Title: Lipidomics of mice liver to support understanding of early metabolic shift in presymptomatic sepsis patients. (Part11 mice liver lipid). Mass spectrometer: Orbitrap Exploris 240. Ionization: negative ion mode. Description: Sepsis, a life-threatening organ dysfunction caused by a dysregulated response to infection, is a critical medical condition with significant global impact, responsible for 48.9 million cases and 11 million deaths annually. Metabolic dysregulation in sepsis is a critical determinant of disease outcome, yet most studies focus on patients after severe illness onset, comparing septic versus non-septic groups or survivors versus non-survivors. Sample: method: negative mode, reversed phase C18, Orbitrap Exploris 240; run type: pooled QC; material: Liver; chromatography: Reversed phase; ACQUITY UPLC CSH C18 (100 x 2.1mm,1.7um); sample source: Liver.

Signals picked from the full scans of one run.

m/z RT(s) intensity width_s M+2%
1435.315 852 1.8e5 5 107
1439.195 852 1.8e5 16 -
1329.209 852 1.7e5 5 -
421.226 852 1.6e5 13 -
1039.219 852 1.6e5 9 -
461.116 853 7.3e5 6 -
1130.266 853 5.3e5 4 62
445.085 853 5.1e5 4 -
1420.241 853 4.4e5 6 -
995.665 853 2.7e5 5 -
817.158 853 2.1e5 7 -
1403.185 854 8.2e5 7 -
927.678 854 7.5e5 5 -
1463.193 854 2.5e5 6 -
1441.187 854 2.5e5 15 -
1041.213 854 1.9e5 3 -
1412.213 854 1.2e6 4 -
1406.184 854 2.9e5 7 -
1353.310 854 2.7e5 8 -
1435.213 854 1.9e5 8 -
1410.215 855 6.3e5 7 -
1243.243 855 2.9e5 9 -
1180.176 855 2.2e5 6 -
596.102 855 1.7e5 7 -
1445.247 856 3.3e5 5 -
1320.258 856 1.9e5 7 -
893.155 856 7.1e5 7 83
235.926 856 3.2e5 29 -
1284.195 856 3.0e5 5 -
1287.187 856 2.7e5 4 -
1325.203 856 1.8e5 9 -
1242.237 856 1.8e5 7 -
803.105 857 3.4e5 9 60
1143.204 857 3.3e5 4 -
1146.205 857 2.2e5 3 -
1443.240 857 1.7e5 4 -
1276.214 858 4.3e5 5 103
1185.325 858 1.7e5 4 -
1432.125 858 1.7e5 26 -
1268.183 858 5.5e5 3 94
1258.151 858 2.8e5 4 78
1186.328 858 2.2e5 3 -
1031.158 858 1.8e5 7 -
1011.200 858 1.5e5 5 82
1307.275 860 3.1e5 5 -
1289.186 861 1.4e5 10 -
1421.174 862 4.8e5 8 -
781.508 862 3.2e5 5 44
807.599 862 2.9e5 3 -
791.537 862 2.7e5 4 -
762.577 862 2.6e5 4 23
1413.151 862 2.4e5 12 -
1366.193 862 2.1e5 5 -
1330.211 862 2.0e5 3 -
1437.212 862 1.6e5 11 -
705.597 862 1.1e6 4 19
1372.166 862 3.5e5 16 47
806.596 862 3.4e5 4 -
771.478 862 2.9e5 4 66
1305.228 862 2.2e5 7 -
1384.274 862 1.9e5 3 79
646.614 862 1.7e5 3 -
1397.234 863 6.2e5 11 -
1344.163 863 3.8e5 10 99
299.002 863 2.1e5 10 -
493.242 863 2.0e5 7 -
1442.185 863 1.9e5 19 -
210.950 863 1.8e5 11 -
341.049 863 1.8e5 5 -
1281.281 863 1.5e5 4 -
656.575 864 1.3e6 4 36
734.591 864 4.8e5 3 -
856.688 864 4.5e5 5 27
679.582 864 2.9e5 3 -
1343.162 864 2.3e5 16 -
256.955 864 2.0e5 11 -
1306.213 864 1.9e5 6 -
1436.214 864 1.7e5 7 -
1223.224 865 2.0e5 6 -
1357.281 865 1.7e5 11 -
1097.201 866 1.4e6 4 -
1484.235 866 3.8e5 7 -
1225.226 866 3.5e5 6 50
1302.246 866 3.2e5 5 -
1304.237 866 2.6e5 9 -
1263.141 866 2.3e5 8 -
1187.252 866 1.4e6 5 -
965.194 866 8.6e5 5 90
1478.203 866 5.6e5 8 54
1192.238 866 5.5e5 5 -
1487.231 866 4.7e5 7 -
875.145 866 4.3e5 5 66
803.196 866 3.0e5 5 50
1269.227 866 2.0e5 9 -
1355.287 866 1.9e5 2 -
805.104 866 1.7e5 5 -
1009.133 866 1.6e5 5 -
254.917 866 1.5e5 7 -
1463.332 867 1.5e6 4 -
387.097 867 1.4e6 4 18
1100.274 867 1.3e6 3 53
1356.191 867 1.2e6 4 37
1293.226 867 1.1e6 12 -
298.047 867 9.5e5 3 -
1099.273 867 9.4e5 3 -
1458.204 867 8.5e5 18 96
1367.150 867 6.7e5 13 -
1475.212 867 6.3e5 7 106
1451.268 867 6.2e5 5 60
1440.244 867 6.1e5 3 105
1173.289 867 5.9e5 4 94
1408.324 867 5.7e5 3 -
378.918 867 5.7e5 90 -
1396.574 867 5.2e5 4 -
1396.123 867 4.8e5 3 -
1025.253 867 4.0e5 4 76
1439.229 867 3.8e5 5 -
203.074 867 3.5e5 4 -
201.071 867 2.8e5 5 -
576.863 867 2.7e5 5 -
878.216 867 2.6e5 4 -
227.492 867 2.1e5 4 -
952.235 867 2.1e5 5 -
349.342 867 2.1e5 3 -
951.234 867 2.0e5 5 -
1373.161 867 2.0e5 9 -
462.878 867 1.9e5 7 -
1283.098 867 1.8e5 5 -
804.108 867 1.8e5 5 -
456.862 867 1.7e5 5 -
530.867 867 1.6e5 5 -
1241.145 867 1.6e5 5 -
1233.256 867 1.1e6 5 103
1340.265 867 9.7e5 5 30
242.943 867 8.6e5 92 -
203.087 867 8.4e5 4 -
1421.347 867 7.9e5 4 -
299.044 867 6.1e5 3 -
1457.203 867 5.8e5 27 -
1431.119 867 3.5e5 5 -
226.966 867 3.3e5 8 -
1449.261 867 3.2e5 5 -
877.215 867 2.7e5 5 -
953.233 867 2.4e5 5 -
1264.141 867 2.4e5 8 100
1494.254 867 2.3e5 5 -
1430.331 867 2.2e5 5 -
1404.233 867 1.7e5 6 -
424.911 867 1.4e5 11 -
1474.208 868 3.4e5 7 -
1011.128 868 2.1e5 5 -
1326.196 868 1.8e5 12 -
598.853 868 1.6e5 7 -
1428.334 869 1.8e5 8 -
1485.234 869 5.6e5 7 -
1488.229 869 4.2e5 7 53
1481.201 869 1.7e5 3 -
1384.109 871 2.6e5 4 42
1306.208 871 2.2e5 10 -
1361.208 872 5.5e5 8 -
1283.195 872 4.4e5 8 -
493.242 872 1.8e5 10 -
210.950 872 1.6e5 10 -
1337.111 872 1.4e5 3 -
1284.195 873 5.8e5 10 101
1313.209 873 3.6e5 8 -
1426.167 873 2.1e5 5 -
299.002 873 1.6e5 9 -
341.049 873 1.5e5 9 -
694.635 873 5.9e5 4 25
684.606 873 1.9e5 4 40
1377.244 873 1.4e5 8 -
668.619 874 1.6e5 5 -
1233.257 875 1.4e6 5 -
1118.211 875 2.0e5 6 -
1331.306 875 1.2e6 4 -
1350.233 875 3.2e5 5 -
1116.212 875 2.9e5 8 -
1028.161 875 2.8e5 11 -
1315.211 875 2.2e5 9 59
1332.173 875 2.1e5 5 89
1426.341 875 2.0e5 4 -
1330.173 875 1.6e5 4 -
1097.201 876 7.6e5 6 -
1342.190 876 6.4e5 5 84
1025.162 876 4.7e5 10 -
1225.226 876 4.1e5 6 49
1302.245 876 3.4e5 6 80
1224.228 876 2.9e5 6 -
1340.193 876 2.4e5 3 -
1381.303 876 2.3e5 3 -
1102.199 876 1.8e5 10 -
1223.228 877 2.4e5 6 -
670.591 879 3.5e5 5 34
697.610 879 1.7e5 5 -
680.620 879 1.4e6 4 17
1293.225 879 1.3e6 4 -
1397.237 880 1.4e6 10 -
240.059 880 1.3e6 3 -
241.056 880 1.1e6 3 -
298.047 880 6.9e5 3 -
1173.289 880 6.4e5 4 -
387.097 880 4.9e5 4 -
446.906 880 4.2e5 58 -
1462.206 880 3.8e5 39 -
1248.308 880 3.8e5 3 57
299.044 880 3.7e5 4 -
1470.611 880 3.3e5 3 -
1281.099 880 2.8e5 5 -
1247.307 880 2.8e5 3 -
1470.564 880 2.6e5 3 -
877.215 880 2.5e5 5 87
1343.264 880 1.9e5 7 -
201.071 880 1.9e5 5 -
1026.255 880 1.9e5 5 -
1025.252 880 1.7e5 4 -
968.193 880 1.7e5 5 -
1427.120 880 1.7e5 8 -
300.902 880 1.5e5 57 -
1174.290 881 8.8e5 4 75
310.931 881 5.3e5 82 -
1482.343 881 4.8e5 3 -
203.087 881 4.4e5 4 -
514.893 881 3.7e5 26 -
1236.152 881 3.7e5 5 70
582.880 881 3.3e5 5 -
951.234 881 3.2e5 4 91
1100.273 881 2.9e5 5 80
394.891 881 2.8e5 14 -
1099.273 881 2.5e5 3 -
203.074 881 2.5e5 5 -
388.097 881 2.1e5 3 -
1379.233 881 2.0e5 10 -
1382.221 881 1.7e5 40 -
1220.134 881 1.5e6 5 36
1312.185 881 5.3e5 5 -
1495.360 881 2.4e5 4 -
743.139 882 1.2e6 6 65
1342.264 882 3.4e5 9 -
1381.221 882 1.9e5 11 -
789.144 882 1.8e5 5 -
1375.245 883 1.8e5 12 74
1455.258 884 1.5e5 5 -
1288.281 884 1.9e5 3 88
1287.282 884 1.5e5 3 -
1374.246 885 1.6e5 5 -
221.025 886 3.3e5 177 -
493.242 886 2.3e5 7 -
299.002 886 1.9e5 8 -
210.950 886 1.8e5 9 -
713.575 886 1.7e5 4 -
256.955 887 1.6e5 9 -
1306.208 887 1.5e5 5 -
1173.290 888 2.9e5 4 91
1301.245 888 3.5e5 7 -
1225.226 889 3.9e5 9 56
1223.227 889 2.8e5 6 -
1405.326 890 7.1e5 3 -
1416.222 890 4.5e5 3 82
1312.205 890 3.0e5 10 42
1426.249 890 3.0e5 3 66
875.145 890 2.6e5 7 -
1414.227 890 2.5e5 3 -
1424.250 890 2.0e5 3 -
1097.201 890 8.2e5 6 -
803.105 890 2.9e5 7 68
876.145 890 2.4e5 5 -
1439.193 891 4.2e5 21 -
1088.127 891 3.1e5 6 34
1371.149 891 2.9e5 5 -
1028.160 891 2.9e5 6 25
1456.319 891 2.0e5 5 91
1086.129 892 5.0e5 6 -
1026.162 892 4.3e5 6 -
1499.158 892 2.1e5 16 -
225.025 892 1.2e6 3 -
240.058 892 5.4e5 3 -
241.056 892 3.7e5 4 -
298.047 892 3.6e5 3 -
951.233 892 3.0e5 3 54
299.043 892 2.7e5 3 -
1247.307 892 2.6e5 3 109
1281.096 892 2.2e5 10 -
1025.251 892 2.0e5 3 72
1487.289 892 1.7e5 6 -
1337.268 894 1.1e6 8 -
684.606 894 6.0e5 4 39
711.625 894 2.1e5 5 -
368.889 895 1.6e5 284 -
299.002 898 1.6e5 9 -
341.049 898 1.5e5 9 -
743.139 904 7.4e5 8 54
297.047 904 1.0e6 4 -
224.027 904 9.8e5 4 -
225.025 904 7.2e5 4 -
240.059 904 3.1e5 4 -
1278.302 904 2.9e5 7 83
241.056 904 2.4e5 4 -
1277.301 904 2.2e5 7 -
298.047 904 2.1e5 4 -
1025.252 904 1.6e5 4 101
1321.330 904 1.5e5 4 -
1481.344 905 1.8e5 6 -
341.049 909 1.5e5 8 -
1421.949 910 6.8e5 4 44
1443.932 910 2.2e5 5 46
1401.234 912 5.2e5 6 -
493.242 912 2.5e5 7 -
299.002 912 2.2e5 7 -
210.950 912 1.5e5 9 -
256.955 912 1.5e5 9 -
1469.947 912 8.7e5 5 42
723.478 913 1.5e5 5 -
313.078 915 1.0e6 4 11
224.027 915 5.9e5 4 6
297.047 915 5.5e5 4 -
225.025 915 4.6e5 4 -
1025.162 915 2.0e5 5 -
240.059 915 1.9e5 4 -
1027.162 915 1.8e5 5 44
241.056 915 1.5e5 4 -
1473.980 917 3.0e5 5 42
1423.965 924 2.4e5 5 40
239.060 925 9.2e5 5 -
313.078 925 6.4e5 4 14
224.027 925 3.7e5 4 -
297.047 925 3.2e5 4 -
225.025 925 2.6e5 4 -
1449.980 926 1.2e6 5 42
1471.962 926 3.4e5 5 45
313.078 934 4.5e5 5 -
297.047 934 2.2e5 4 -
224.027 934 2.0e5 4 -
225.025 934 1.7e5 3 -
1451.996 939 2.6e5 5 43
223.028 944 9.2e5 4 -
493.242 969 2.4e5 133 -
299.002 985 2.1e5 151 -
227.492 993 1.5e5 5 -
377.273 1123 1.8e5 313 -
339.200 1144 1.6e5 334 -
491.359 1173 1.5e5 259 -
326.903 1191 1.5e5 3 -
500.853 1192 1.5e5 178 -
394.891 1201 2.7e5 3 -
595.859 1202 1.6e5 109 -
527.872 1202 1.4e5 153 -
394.891 1211 2.9e5 3 -
323.909 1212 1.6e5 224 -
401.925 1219 2.5e5 147 -
394.891 1221 3.4e5 3 -
326.903 1221 1.9e5 3 -
537.901 1228 2.5e5 111 -
333.938 1230 3.4e5 162 -
394.891 1241 3.4e5 3 -
326.903 1241 1.9e5 3 -
299.919 1242 1.6e5 198 -
469.913 1244 2.5e5 109 -
265.951 1248 2.7e5 195 -
394.891 1251 3.3e5 3 -
462.879 1251 1.5e5 3 -
296.890 1253 1.9e5 222 -
306.919 1257 6.2e5 203 -
231.932 1257 2.7e5 227 -
442.894 1258 5.1e5 101 -
367.906 1258 3.5e5 152 -
435.894 1258 2.3e5 120 -
568.840 1258 1.7e5 97 -
663.846 1258 1.5e5 96 -
636.827 1258 1.5e5 98 -
578.869 1259 6.3e5 71 -
510.881 1259 5.5e5 87 -
238.932 1259 5.3e5 178 -
374.906 1259 4.9e5 108 30
605.888 1259 2.4e5 80 -
308.916 1259 2.2e5 105 -
648.853 1259 1.9e5 5 -
240.929 1259 1.7e5 181 -
444.891 1259 1.7e5 105 -
704.814 1259 1.5e5 87 -
526.854 1259 1.5e5 69 -
202.079 1259 1.1e6 10 -
646.856 1259 5.3e5 8 -
782.830 1259 4.8e5 5 -
503.881 1259 2.4e5 14 -
580.866 1259 2.1e5 37 -
594.842 1259 2.1e5 17 -
918.805 1259 1.9e5 6 -
840.790 1259 1.5e5 6 -
772.801 1259 1.5e5 13 -
714.843 1260 5.1e5 7 34
203.087 1260 2.9e5 9 -
673.875 1260 2.4e5 41 -
439.888 1260 2.0e5 9 -
512.878 1260 1.9e5 41 -
741.860 1260 1.7e5 35 -
986.793 1260 1.7e5 5 -
352.912 1260 1.6e5 5 -
362.941 1261 1.5e6 7 16
860.848 1261 7.7e5 5 -
